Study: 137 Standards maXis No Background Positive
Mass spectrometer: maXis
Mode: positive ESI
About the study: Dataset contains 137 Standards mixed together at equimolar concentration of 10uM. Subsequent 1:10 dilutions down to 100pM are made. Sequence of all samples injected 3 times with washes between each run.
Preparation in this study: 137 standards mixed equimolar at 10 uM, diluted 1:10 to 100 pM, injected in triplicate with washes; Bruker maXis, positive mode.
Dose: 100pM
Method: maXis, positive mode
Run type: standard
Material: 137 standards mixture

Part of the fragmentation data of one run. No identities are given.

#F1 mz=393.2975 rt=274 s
strong (>30%): 149.0233
medium (5-30%): 150.0248 151.0211 327.1590 309.1683 311.1591 255.0748 111.0824 257.0826 329.1718 133.1029 203.9692 196.8634 264.9594 307.3104 249.9092 347.1895 165.1675 169.0540 325.1709 205.9472 194.1006 328.1612 299.1273 313.0804 243.0649 299.0688 167.0301 229.0644 241.0607 213.1585 234.0658 245.0432 280.9757 345.1684 197.0196

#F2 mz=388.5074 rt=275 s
strong (>30%): 149.0242 101.0585
medium (5-30%): 167.0369 129.0562 225.0394 338.8854 191.0468 280.1034 116.9620 111.0451 115.9558 295.0771 247.9252 273.1798 133.8355 101.9503 176.9834 359.2440 175.0292 266.2391 263.0472 189.0408 249.0614 331.2118 380.8789 231.8992 277.1368 121.0323 372.8941 150.9844 255.0643 276.9251 292.9316 373.3319 204.1765 362.2608

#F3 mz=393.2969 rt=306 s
strong (>30%): 149.0236 393.2948
medium (5-30%): 347.1854 329.1832 311.1650 327.1606 365.2005 197.0476 348.1937 314.8735 249.1096 359.3082 132.9906 203.0618 201.1683 325.1420 167.0185 204.1880 269.0915 312.1702 173.1303 227.0301 275.1055 369.8335 209.0687 299.1412 309.1114 314.2071 197.0114 283.1039 313.1861 339.3029 203.9750 110.9505 173.0179 190.9425

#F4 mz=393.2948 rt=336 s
strong (>30%): 149.0237
medium (5-30%): 327.1599 132.9883 165.0394 347.1856 329.1736 179.0497 133.1052 142.0083 103.0412 151.0254 281.1159 365.1960 167.9411 281.1625 338.9954 189.0054 237.1478 191.0497 347.2252 145.9560 323.2681 122.0317 138.9055 144.9993 115.9581 273.9724 309.1523 341.2354 260.9397 309.1848 150.0268 231.0284 351.1889 138.9852 174.9937

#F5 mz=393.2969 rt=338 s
strong (>30%): 149.0229
medium (5-30%): 309.1469 150.0292 167.0380 281.1799 307.1318 311.1651 101.0591 100.9692 329.1765 148.0482 107.0879 143.0859 326.1480 105.9860 147.0157 347.1850 327.1589 253.1980 285.1265 230.1259 259.1286 113.9652 372.9214 159.1132 158.0090 203.0220 263.0958 273.1538 365.2222 207.1445 295.1970 126.9848 349.2322 126.0635 151.0310

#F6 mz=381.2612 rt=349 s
strong (>30%): 381.2605 171.0630
medium (5-30%): 173.0798 179.0020 209.0465 286.1278 169.0222 321.2054 236.9551 367.0063 179.0419 179.1429 201.0415 133.9691 313.2038 182.9734 254.8900 293.1614 195.0543 167.9436 324.8067 327.9060 109.0989 174.9952 183.0110 228.8941 228.9994 90.9741 140.9939 192.9615 267.2133 164.9197 219.0472 332.9324
weak (<5%): 127.0072 128.9615

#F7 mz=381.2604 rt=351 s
strong (>30%): 381.2614
medium (5-30%): 171.0628 173.0836 77.0399 209.0476 95.0867 210.8359 137.0980 177.0233 245.9498 301.0423 111.9685 279.1031 127.0049 233.0786 305.1400 263.8056 282.9455 246.2960 247.1547 215.1836 241.8920 255.1322 277.1702 279.0632 140.9962 171.1039 196.9556 122.0361 283.8055 189.0432 195.1103 282.8786 175.0399 135.0018 188.8797

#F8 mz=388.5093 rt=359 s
strong (>30%): 149.0238
medium (5-30%): 151.0456 284.8713 225.0396 250.1451 263.1344 149.0536 171.0206 301.8187 107.0858 102.8597 148.9614 84.9581 164.9250 248.8671 101.0591 295.1968 131.9734 157.9715 231.0464 199.1236 321.8682 149.9773 159.1154 168.9498 201.0160 232.9237 312.2369 347.2918 350.1614 248.9675 285.9023 295.8666 309.0555 364.9562 191.0661

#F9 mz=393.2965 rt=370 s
strong (>30%): 149.0246
medium (5-30%): 329.1707 150.0341 285.1231 393.2951 90.0435 189.0108 200.1489 196.9667 298.9831 347.1851 225.0843 79.0525 311.1630 243.8188 245.0434 169.0118 101.0591 227.0331 355.3063 133.1052 141.9586 184.9875 243.9678 339.8781 132.9887 135.0942 151.0603 243.0682 322.8390 173.1277 325.2617 101.9383 250.2017 133.9276 313.7985

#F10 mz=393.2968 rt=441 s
strong (>30%): 149.0234 371.1880
medium (5-30%): 327.1592 309.1535 351.1604 229.0535 353.1734 81.0714 116.9922 369.1772 325.1518 389.2192 347.1892 393.2990 163.0233 277.1239 344.2387 150.0383 233.0240 272.1067 289.1993 155.0147 160.9562 227.0691 307.1449 337.2263 131.0878 269.0786 157.0111 220.8545 128.9661 233.1048 331.2153 373.2069 271.1015 313.2012

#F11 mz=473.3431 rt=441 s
strong (>30%): 473.3457
medium (5-30%): 349.9645 121.0652 289.0540 71.9228 249.1025 303.2711 190.8395 315.2089 142.0652 216.9808 196.9919 247.9930 308.9054 205.1095 220.1077 242.9103 358.2578 132.9861 178.9488 234.9261 449.1455 390.0158 133.9898 470.7682 149.0465 195.0267 440.4418 373.3170 449.1076 173.1330 216.9512 433.1834 185.0120 198.8854 236.9398

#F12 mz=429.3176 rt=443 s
strong (>30%): 429.3163
medium (5-30%): 253.0462 95.0868 370.1893 393.3521 84.9673 90.9741 229.9540 372.1924 159.1205 213.0108 311.2648 426.3629 219.8512 387.1473 189.0054 297.0100 259.1255 274.9342 363.1396 135.1151 286.8748 177.1662 394.4213 370.3232 334.0542 145.0976 350.1058 371.1800 94.0332 284.9084 311.2921 134.9973 124.0361 128.9029 327.1684

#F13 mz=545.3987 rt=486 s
strong (>30%): 545.4025
medium (5-30%): 132.9859 184.8874 391.9966 427.2208 151.1115 170.9192 499.3501 139.0202 267.9838 314.8733 203.0306 343.2211 146.9013 77.8831 114.0882 310.0941 314.7534 157.8565 203.0617 384.8231 309.2161 281.8862 278.8571 210.0499 209.9491 365.6589 394.0617 261.1089 242.8450 378.1641 292.8515 326.7547 301.2214 482.7650 256.8741

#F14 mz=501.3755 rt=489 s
strong (>30%): 501.3753
medium (5-30%): 80.9480 219.0885 131.9748 330.8285 436.4875 312.8980 294.8591 329.3909 288.0917 320.0380 135.0043 321.2447 178.9223 371.1501 229.0507 174.9979 132.9838 226.8896 196.8721 445.2361 245.1121 394.8046 416.0737 226.9489 437.0318 319.2525 382.8724 228.8942 332.8129 224.0062 224.9802 318.8796 499.4309 345.2343 344.2278

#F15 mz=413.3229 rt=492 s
strong (>30%): 413.3240
medium (5-30%): 411.3581 119.0893 228.1427 202.1704 184.8890 231.9054 229.1617 107.9660 163.1554 192.9503
weak (<5%): 186.8905 304.8898 398.0775 397.3758 334.8065 133.0989 267.2129 313.3338 322.8140 145.0089 149.1289 155.0815 130.1585 355.7973 373.3244 190.9645 218.0508 191.1758 226.1353 255.2169 225.1618 370.2388 109.0615 196.1696 238.9082

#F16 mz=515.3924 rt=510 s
strong (>30%): 515.3925
weak (<5%): 395.1282 457.3814 116.9707 237.0377 350.9879 500.1282 447.3398 303.1569 327.1645 395.1954 120.9755 164.9174 178.9993 208.8791 278.8872 302.8143 211.0943 135.0919 169.0429 374.7625 184.8872 236.0287 268.9482 513.6771 115.9624 433.1047 251.0673 319.2451 346.7920 395.0176 222.1148 425.0954 189.0245 132.9837 513.1895

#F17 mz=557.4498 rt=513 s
strong (>30%): 301.2110 302.2115
medium (5-30%): 303.2161 227.0270 421.7286 301.2726 368.9240 107.9722 302.1295 433.2576 355.0814 242.8479 285.2640 503.7355 167.1124 208.8964 225.0485 291.0683 439.8867 254.1002 255.1628 359.2253 554.3749
weak (<5%): 391.9258 302.1675 305.0911 162.9117 337.1786 193.8628 392.0715 276.2375 278.9269 284.8248 313.2071 372.2074 341.1398

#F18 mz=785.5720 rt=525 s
strong (>30%): 785.5698
medium (5-30%): 770.6718 196.9756 196.8776 194.9965 149.1387 299.9259 227.0183 131.0674 169.1179 109.9248 769.6689 426.7408 469.9750 601.4431 341.3054 282.1169 233.1029 244.8459 381.2953 80.9426 186.8933 406.3304 470.7381 177.1080 223.1679 330.2428 201.7977 309.2060 413.2642 182.8928 438.9079 559.7101 142.9029 197.9641 222.9749

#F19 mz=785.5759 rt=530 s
strong (>30%): 785.5793 769.6689
medium (5-30%): 770.6760 90.9779 197.0179 281.0960 286.8621 399.3043 182.0656 438.2376 783.6295 393.6952 200.0112 184.0830 463.1091 503.0133 218.9884 245.9935 283.0893 213.0055 228.9302 228.9992 265.2542 433.2662 185.0850 226.9523 230.0023 344.1391 346.0373 585.8760 609.3228 178.9993 206.8985 310.8394 366.8083 783.5126

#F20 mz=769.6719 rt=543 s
strong (>30%): 769.6714 229.0030 197.0119
medium (5-30%): 247.0127 179.0019 210.9917 213.0106 194.9966 449.2854 196.9771 164.9846 192.9807 691.2433 283.0993 232.0153 267.0879 152.9844 211.9935 231.0402 255.0614 135.0596 230.0089 218.1331 214.0012 339.1345 367.9016 180.0009 207.1416 237.0499 181.0007 168.0363 214.9845 232.9936 284.0800 301.1414 406.7551

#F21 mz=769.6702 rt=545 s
strong (>30%): 769.6710 229.0022 194.9968 179.0002 198.9908 213.0038
medium (5-30%): 247.0127 197.0054 214.9863 180.9785 517.4002 267.0869 283.0886 233.0149 211.9966 436.2753 449.2902 185.1391 230.0004 232.9940 280.8861 281.1427 142.9504 751.4838 164.9825 184.8930 254.0497 189.1640 266.8983 423.7727 297.1334 215.0262 199.9870 218.0157 210.9934 250.0856

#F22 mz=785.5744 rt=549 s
strong (>30%): 785.5737
weak (<5%): 770.6774 213.0095 769.6729 775.6745 216.9982 99.1160 214.9878 435.2843 195.0034 739.6500 603.4741 433.2906 417.0591 534.9090 602.4823 184.8875 315.3251 503.0396 180.0059 184.0720 229.0091 230.0141 302.1641 782.5857 132.0911 215.0198 282.1133 523.7039 601.4744 190.9068 351.1963 247.0235 186.0760 532.3970 739.4661

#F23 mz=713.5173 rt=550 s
strong (>30%): 713.5167
weak (<5%): 329.2462 429.2950 603.4764 264.8850 283.1058 384.2930 254.0999 430.3494 383.2868 250.1576 284.1035 394.8080 408.1714 234.0780 224.9053 209.0446 327.0132 563.5114 275.1713 331.2331 434.3548 697.0093 369.1761 482.1058 139.1469 621.4932 710.6066 316.0703 397.2172 456.3274 527.3474 586.7419 711.4283 543.2215 214.9998

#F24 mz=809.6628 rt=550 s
strong (>30%): 809.6635
weak (<5%): 771.6652 429.1678 770.6620 255.9734 221.9991 769.6795 645.5898 322.1606 231.0102 774.7778 772.0688 117.0932 337.0910 302.9663 175.1318 461.3478 397.0825 178.9885 229.0002 293.2191 318.2441 469.2895 679.4969 407.8180 533.7234 658.0700 413.0290 642.0236 284.8142 806.5826 194.9963 347.2065 430.1746 635.4170 562.2710

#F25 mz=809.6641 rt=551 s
strong (>30%): 809.6648
weak (<5%): 771.6801 769.6706 97.0625 770.6764 168.0440 429.1680 307.1815 278.1770 134.9648 522.1900 197.0141 785.3213 770.7602 798.4169 359.2930 551.3833 511.3219 513.4008 692.9844 482.2105 264.2738 343.7738 430.1615 509.4716 259.1668 386.2635 180.9780 216.1030 265.1406 632.2288 724.5142 156.9462 228.9977 702.5678 198.9917

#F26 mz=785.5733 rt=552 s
strong (>30%): 785.5745
medium (5-30%): 769.6682
weak (<5%): 770.6761 435.2963 229.0027 197.0147 247.0210 433.3154 363.1923 604.4945 223.0251 242.9803 143.1096 212.9990 602.4984 164.9862 179.9979 534.5872 268.0880 283.1125 327.2868 727.1546 344.7771 345.0097 181.9501 214.9764 377.2871 400.1942 605.4224 211.0000 455.1899 593.3719 601.4859 198.9946 249.9407 618.8049

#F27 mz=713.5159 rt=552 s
strong (>30%): 713.5168
medium (5-30%): 603.4809
weak (<5%): 711.4189 604.4836 215.0085 171.0154 429.2984 601.4764 249.1148 321.2407 329.2353 381.2049 393.3123 636.5298 193.0331 522.1037 566.2139 607.6206 198.0171 380.2197 504.6728 136.0756 283.1125 531.0355 407.2922 285.0827 444.8119 304.1335 378.3343 544.3896 268.0652 278.2036 209.0461 282.8984 527.3359 623.3777

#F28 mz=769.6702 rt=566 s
strong (>30%): 769.6690 197.0123 194.9955
medium (5-30%): 214.9885 229.0004 213.0066 180.9994 179.0009 283.0866 247.0124 210.9870 198.9884 249.0146 311.2569 180.9783 281.1028 267.0886 196.9719 230.0047 517.3881 230.9941 449.2948 436.2787 214.0090 481.2788 329.2371 469.2816 231.0465 450.2820 604.4756 316.1094 354.9842 165.0553 376.7351 249.0781 280.8427

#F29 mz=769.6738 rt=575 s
strong (>30%): 769.6711 213.0081 229.0016 197.0129 179.0033 194.9951
medium (5-30%): 435.2799 164.9867 198.9889 281.1051 210.9923 214.9886 247.0101 229.9992 231.0170 198.0110 196.9744 267.0910 449.2957 180.9800 182.9993 230.9993 469.2777 268.0896 214.0089 450.2852 203.9323 263.0938 180.0020 211.9923 330.2207 192.0841 291.1089 181.0015 202.8634 269.0872

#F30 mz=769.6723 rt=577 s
strong (>30%): 769.6727 229.0015
medium (5-30%): 214.9870 194.9968 179.0018 197.0118 213.0060 210.9922 198.9893 436.2783 247.0098 435.2798 198.0125 230.9975 180.9813 449.2933 451.2790 450.2885 283.0853 230.0031 164.9846 213.0356 214.0056 249.0086 232.9947 169.0351 180.0025 215.0553 518.3935 265.0710 224.9830 268.0947 181.9825 271.0396 442.2961 266.0771
